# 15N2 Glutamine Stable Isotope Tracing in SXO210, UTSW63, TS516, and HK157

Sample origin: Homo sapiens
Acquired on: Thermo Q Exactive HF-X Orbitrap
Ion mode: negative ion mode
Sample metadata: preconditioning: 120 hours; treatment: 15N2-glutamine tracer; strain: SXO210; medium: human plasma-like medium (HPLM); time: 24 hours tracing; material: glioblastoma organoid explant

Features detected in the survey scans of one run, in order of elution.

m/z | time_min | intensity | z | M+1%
335.018 | 9.20 | 6.8e5 | 1 | 13
338.989 | 9.20 | 6.6e5 | - | -
347.003 | 9.20 | 5.9e5 | - | -
607.072 | 9.20 | 4.6e5 | 1 | 20
348.999 | 9.20 | 3.0e5 | 1 | 28
228.958 | 9.20 | 2.0e5 | - | -
223.028 | 9.20 | 1.7e5 | - | -
445.054 | 9.20 | 1.6e5 | - | -
618.087 | 9.20 | 1.5e5 | - | -
402.923 | 9.20 | 1.3e5 | - | -
303.032 | 9.20 | 1.1e5 | - | -
364.011 | 9.20 | 1.1e5 | - | -
266.968 | 9.20 | 8.1e4 | - | -
360.971 | 9.20 | 8.1e4 | - | -
323.038 | 9.20 | 7.8e4 | - | -
268.916 | 9.20 | 7.6e4 | - | -
539.982 | 9.20 | 6.7e4 | - | -
326.943 | 9.20 | 5.9e4 | - | -
157.994 | 9.20 | 5.6e4 | - | -
384.912 | 9.20 | 5.2e4 | - | -
165.006 | 9.22 | 3.0e5 | - | -
147.030 | 9.22 | 2.0e5 | - | -
225.216 | 9.22 | 1.8e5 | - | -
302.534 | 9.22 | 1.4e5 | - | -
398.956 | 9.22 | 1.2e5 | - | -
147.947 | 9.22 | 9.2e4 | - | -
420.934 | 9.22 | 8.8e4 | - | -
272.965 | 9.22 | 8.2e4 | - | -
72.009 | 9.22 | 8.0e4 | - | -
431.071 | 9.22 | 7.4e4 | - | -
125.024 | 9.22 | 7.1e4 | - | -
247.968 | 9.22 | 5.2e4 | - | -
250.994 | 9.24 | 2.6e5 | - | -
153.031 | 9.24 | 8.9e4 | - | -
242.176 | 9.24 | 6.5e4 | - | -
138.028 | 9.24 | 6.0e4 | - | -
121.026 | 9.26 | 2.1e5 | - | -
111.009 | 9.26 | 1.1e5 | - | -
121.039 | 9.26 | 9.8e4 | - | -
71.014 | 9.26 | 7.7e4 | - | -
